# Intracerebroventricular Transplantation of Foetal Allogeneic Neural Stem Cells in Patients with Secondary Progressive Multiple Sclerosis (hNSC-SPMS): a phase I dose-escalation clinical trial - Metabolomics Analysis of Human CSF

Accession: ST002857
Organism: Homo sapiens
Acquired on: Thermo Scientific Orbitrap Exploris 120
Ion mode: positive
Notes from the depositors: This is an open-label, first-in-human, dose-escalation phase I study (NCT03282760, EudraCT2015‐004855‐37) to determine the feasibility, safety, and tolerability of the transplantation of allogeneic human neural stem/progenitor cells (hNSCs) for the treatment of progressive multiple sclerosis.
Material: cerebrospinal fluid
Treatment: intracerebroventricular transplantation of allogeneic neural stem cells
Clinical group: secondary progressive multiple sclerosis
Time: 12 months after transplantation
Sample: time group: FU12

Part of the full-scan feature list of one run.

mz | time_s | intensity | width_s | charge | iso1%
80.0343 | 36 | 4.2e5 | 1 | - | -
85.0449 | 36 | 4.0e5 | 2 | - | -
156.0142 | 36 | 3.6e5 | 2 | - | -
103.5426 | 36 | 3.3e5 | 2 | - | -
97.0546 | 36 | 3.2e5 | 2 | - | -
233.6179 | 36 | 3.1e5 | 2 | 2 | 30
243.0536 | 36 | 2.8e5 | 2 | - | -
98.0346 | 36 | 2.7e5 | 2 | - | -
130.5220 | 36 | 2.4e5 | 2 | - | -
134.0450 | 36 | 2.4e5 | 2 | - | -
317.0723 | 36 | 2.4e5 | 2 | 2 | 63
103.5482 | 36 | 2.2e5 | 3 | - | -
90.0455 | 36 | 2.0e5 | 2 | - | -
107.0398 | 36 | 2.0e5 | 2 | - | -
103.5608 | 36 | 1.8e5 | 2 | - | -
245.9948 | 36 | 1.8e5 | 2 | - | -
318.0713 | 36 | 1.7e5 | 2 | - | -
195.0614 | 36 | 1.7e5 | 2 | - | -
270.0310 | 36 | 1.7e5 | 2 | - | -
425.9527 | 36 | 1.6e5 | 2 | - | -
250.9606 | 36 | 1.6e5 | 2 | - | -
116.5866 | 36 | 1.5e5 | 1 | - | -
337.9695 | 36 | 1.4e5 | 2 | - | -
120.0129 | 36 | 1.4e5 | 2 | - | -
140.0557 | 36 | 1.4e5 | 2 | - | -
284.0801 | 36 | 1.3e5 | 2 | - | -
260.0102 | 36 | 1.2e5 | 2 | - | -
354.5819 | 36 | 1.2e5 | 2 | - | -
399.2594 | 36 | 1.2e5 | 2 | - | -
115.9643 | 36 | 1.1e5 | 2 | - | -
103.0505 | 36 | 1.1e5 | 2 | - | -
202.9706 | 36 | 1.1e5 | 2 | - | -
402.9364 | 36 | 1.0e5 | 2 | - | -
161.0295 | 36 | 9.1e4 | 2 | - | -
68.9822 | 36 | 9.1e4 | 1 | - | -
256.0153 | 36 | 9.1e4 | 2 | - | -
115.0504 | 36 | 8.4e4 | 2 | - | -
165.0621 | 36 | 7.4e4 | 2 | - | -
184.0455 | 36 | 7.1e4 | 1 | - | -
69.0316 | 36 | 6.0e4 | 2 | - | -
